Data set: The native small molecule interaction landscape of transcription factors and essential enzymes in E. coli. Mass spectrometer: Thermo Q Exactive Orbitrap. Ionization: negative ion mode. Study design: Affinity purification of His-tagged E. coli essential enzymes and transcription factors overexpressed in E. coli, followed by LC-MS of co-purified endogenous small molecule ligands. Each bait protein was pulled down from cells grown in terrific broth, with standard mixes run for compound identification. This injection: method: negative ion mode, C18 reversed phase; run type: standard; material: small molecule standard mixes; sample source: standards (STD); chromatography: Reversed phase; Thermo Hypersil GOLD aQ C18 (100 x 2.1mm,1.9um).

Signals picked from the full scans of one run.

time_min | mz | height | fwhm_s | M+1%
7.30 | 682.782 | 5.2e4 | 6 | -
7.30 | 474.900 | 5.2e4 | 22 | -
7.30 | 503.286 | 4.9e4 | 13 | -
7.30 | 365.137 | 4.5e4 | 10 | -
7.31 | 457.276 | 9.2e4 | 38 | -
7.31 | 290.964 | 5.0e4 | 8 | -
7.31 | 475.254 | 4.9e4 | 17 | -
7.33 | 509.493 | 9.0e4 | 13 | -
7.33 | 411.384 | 5.7e4 | 9 | -
7.33 | 579.499 | 5.4e4 | 8 | -
7.35 | 444.865 | 8.9e4 | 124 | -
7.35 | 468.307 | 5.5e4 | 14 | -
7.35 | 447.260 | 4.8e4 | 11 | -
7.36 | 325.238 | 6.2e4 | 44 | -
7.36 | 379.197 | 5.8e4 | 8 | -
7.36 | 495.442 | 5.5e4 | 16 | -
7.36 | 383.280 | 4.9e4 | 38 | -
7.38 | 424.388 | 5.4e4 | 26 | -
7.38 | 240.949 | 4.8e4 | 19 | -
7.38 | 605.551 | 4.7e4 | 4 | -
7.39 | 186.972 | 6.2e4 | 43 | -
7.39 | 399.202 | 4.4e4 | 11 | -
7.39 | 327.254 | 4.4e4 | 7 | -
7.41 | 411.347 | 1.1e5 | 58 | -
7.41 | 459.223 | 5.3e4 | 25 | -
7.41 | 932.706 | 4.8e4 | 9 | -
7.43 | 563.504 | 8.3e4 | 23 | -
7.43 | 415.197 | 6.0e4 | 36 | -
7.43 | 607.531 | 4.9e4 | 10 | -
7.43 | 445.208 | 4.1e4 | 9 | -
7.44 | 493.462 | 8.5e4 | 22 | -
7.44 | 438.883 | 5.2e4 | 7 | -
7.44 | 285.134 | 5.0e4 | 24 | -
7.44 | 422.870 | 4.5e4 | 10 | -
7.46 | 414.890 | 6.0e4 | 58 | -
7.46 | 266.151 | 5.1e4 | 4 | -
7.46 | 283.119 | 4.7e4 | 19 | -
7.48 | 523.509 | 7.2e4 | 15 | -
7.48 | 371.148 | 5.2e4 | 37 | -
7.48 | 431.193 | 4.9e4 | 11 | -
